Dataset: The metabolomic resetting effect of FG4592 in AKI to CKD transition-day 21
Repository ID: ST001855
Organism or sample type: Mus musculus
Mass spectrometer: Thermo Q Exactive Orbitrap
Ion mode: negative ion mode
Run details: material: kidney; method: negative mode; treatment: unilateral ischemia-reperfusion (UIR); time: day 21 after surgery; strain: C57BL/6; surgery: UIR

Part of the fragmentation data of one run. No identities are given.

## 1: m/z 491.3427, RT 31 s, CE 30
433.2635|100; 434.2652|19

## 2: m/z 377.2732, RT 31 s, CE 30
50.5053|64; 51.7004|81; 52.3668|78; 63.0208|95; 66.9851|83; 67.2583|88; 125.3070|93; 167.8372|100

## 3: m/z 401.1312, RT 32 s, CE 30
251.0237|6; 269.0342|100; 270.0347|10; 287.0454|6

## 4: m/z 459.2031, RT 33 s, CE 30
57.8032|83; 90.3041|91; 125.5315|100; 159.3730|87; 203.5601|91; 219.8737|97; 345.8256|99

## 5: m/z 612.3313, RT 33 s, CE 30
50.0798|43; 57.0557|54; 125.8655|57; 138.8187|47; 147.8167|51; 242.0786|62; 283.2457|100; 327.2352|77; 610.1328|64

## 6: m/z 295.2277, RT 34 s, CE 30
116.9267|26; 158.9775|7; 204.2180|5; 207.0929|5; 276.8210|100; 277.8206|37; 289.9809|4; 295.2286|18

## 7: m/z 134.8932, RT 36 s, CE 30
92.0239|19; 92.0488|1; 99.9237|2; 107.0346|1; 107.0486|1; 134.8933|100

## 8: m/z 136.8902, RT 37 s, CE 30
92.0490|4; 93.0331|48; 93.0441|7; 94.0281|5; 99.9241|2; 136.8904|100

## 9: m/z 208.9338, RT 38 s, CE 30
73.0227|48; 84.0475|53; 87.9867|52; 109.8516|55; 163.0601|100; 172.9569|67

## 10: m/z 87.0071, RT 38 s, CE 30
50.7584|2; 55.5485|2; 55.6677|2; 59.0121|11; 85.0176|3; 87.0072|100

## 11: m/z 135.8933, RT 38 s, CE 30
92.0240|90; 92.0491|23; 93.0272|8; 93.0331|61; 93.0440|8; 99.9244|9; 107.0486|5; 108.0440|5; 135.8935|100

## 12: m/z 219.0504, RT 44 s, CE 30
74.9001|14; 88.0388|16; 105.9162|14; 154.9460|60; 172.9574|100

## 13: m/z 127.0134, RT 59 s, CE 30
81.0324|6; 82.0284|38; 83.0483|10; 84.0437|22; 85.0277|9; 127.0134|100

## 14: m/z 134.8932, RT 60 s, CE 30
92.0238|30; 99.9242|1; 107.0347|1; 134.8933|100

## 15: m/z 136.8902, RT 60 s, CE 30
92.0490|4; 93.0331|59; 93.0443|9; 94.0282|5; 136.8904|100

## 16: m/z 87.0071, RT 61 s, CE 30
50.0087|2; 53.9769|2; 59.0121|10; 87.0072|100

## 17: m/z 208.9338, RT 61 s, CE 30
71.0122|96; 89.1161|87; 124.0387|99; 131.8659|100; 172.9568|96

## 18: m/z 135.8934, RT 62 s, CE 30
92.0239|100; 92.0491|15; 93.0272|8; 93.0329|48; 93.0443|7; 99.9242|7; 108.0439|7; 135.8934|75

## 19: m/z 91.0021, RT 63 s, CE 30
56.2943|79; 59.3045|76; 68.5564|81; 70.8588|100

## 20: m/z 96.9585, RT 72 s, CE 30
79.9558|3; 96.9585|100

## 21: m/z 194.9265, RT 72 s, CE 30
96.9586|100

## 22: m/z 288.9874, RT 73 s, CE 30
96.9587|7; 96.9681|32; 99.9242|16; 100.9240|5; 115.0017|4; 115.9192|8; 116.9267|6; 132.0292|5; 159.0094|8; 172.0289|15; 173.0252|100

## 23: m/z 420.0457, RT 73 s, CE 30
96.9586|100; 146.0448|4

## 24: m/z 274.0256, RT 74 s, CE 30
115.0023|40; 158.0131|45; 159.0095|100; 274.0258|43

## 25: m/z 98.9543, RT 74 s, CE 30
55.0172|1; 80.9616|1; 81.9516|2; 98.9543|100

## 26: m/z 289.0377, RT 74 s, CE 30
78.9575|11; 96.9681|100; 138.9788|4; 173.0252|28; 199.0006|11; 289.0375|32

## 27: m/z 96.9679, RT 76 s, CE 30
78.9574|100; 96.9677|23

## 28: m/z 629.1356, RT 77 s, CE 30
78.9574|44; 96.9681|20; 194.9459|7; 322.0450|100; 323.0468|4

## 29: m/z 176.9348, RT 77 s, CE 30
78.9574|100; 158.9242|34; 176.9350|53

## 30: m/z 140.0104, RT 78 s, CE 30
78.9574|100; 140.0106|8

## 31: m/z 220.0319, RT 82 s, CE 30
78.9575|71; 168.0421|100; 169.0457|9

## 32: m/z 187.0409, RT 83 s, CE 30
71.0122|1; 114.0229|2; 115.0193|18; 125.0955|1; 187.0410|100

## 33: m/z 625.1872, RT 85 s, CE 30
78.9573|3; 100.0383|2; 119.0332|3; 124.0059|18; 140.0103|12; 144.0446|2; 161.0439|2; 169.9441|1; 179.9857|1; 183.7990|1; 249.0220|8; 278.7523|2; 284.0563|3; 465.1126|1; 564.1389|14; 625.1873|100

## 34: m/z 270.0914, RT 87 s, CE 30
89.0230|5; 124.0060|100

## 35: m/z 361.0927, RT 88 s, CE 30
78.9574|4; 124.0060|100; 145.0606|6

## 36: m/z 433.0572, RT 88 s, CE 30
124.0060|100; 145.0607|4; 196.0279|10; 286.0607|25

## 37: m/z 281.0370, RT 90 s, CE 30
112.9842|100; 118.0496|18; 128.0340|9; 128.9582|8; 145.0606|25; 145.0970|14

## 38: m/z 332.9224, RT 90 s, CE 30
112.9842|100

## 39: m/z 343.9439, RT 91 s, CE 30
112.9843|13; 124.0060|100; 164.0375|6; 191.9940|12

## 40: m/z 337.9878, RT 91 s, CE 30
102.9553|38; 112.9842|55; 116.0449|5; 118.0495|100; 128.9581|17; 177.0562|4; 186.0374|38; 186.9383|38; 202.0148|10

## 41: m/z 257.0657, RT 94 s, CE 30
88.0387|4; 131.0812|100; 156.0767|8; 173.1034|94; 189.0024|17; 220.9924|9

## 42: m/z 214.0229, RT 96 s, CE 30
88.0388|100; 130.0609|31

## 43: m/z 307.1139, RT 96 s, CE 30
88.0387|4; 101.0229|7; 145.0970|71; 154.0610|100; 175.0410|5; 176.0432|4; 217.1188|6; 247.0630|6

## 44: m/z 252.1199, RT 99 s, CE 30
81.9746|20; 91.0020|100; 96.9679|41; 105.0288|32; 168.0268|23; 188.1031|27; 193.1487|22

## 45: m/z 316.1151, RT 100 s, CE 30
154.0610|100; 226.0833|4

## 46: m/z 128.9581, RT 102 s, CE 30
84.0438|4; 85.0281|13; 86.0596|5; 88.0389|100; 101.0227|5

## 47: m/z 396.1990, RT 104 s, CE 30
125.0162|6; 131.0810|7; 173.0921|100

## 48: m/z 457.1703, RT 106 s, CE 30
98.0050|19; 125.0165|100; 169.0067|14; 311.9464|5

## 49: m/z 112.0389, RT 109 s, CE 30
66.0334|6; 68.9942|100; 69.0329|7; 85.0280|9; 112.0387|14

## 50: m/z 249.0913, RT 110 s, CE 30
52.0068|12; 55.0824|12; 82.0816|13; 88.0393|13; 100.0212|19; 143.0818|56; 144.0844|100; 154.0507|13; 155.0261|14; 188.1118|75

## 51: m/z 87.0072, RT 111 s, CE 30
53.9456|2; 59.0120|10; 59.9833|2; 71.0458|2; 87.0071|100
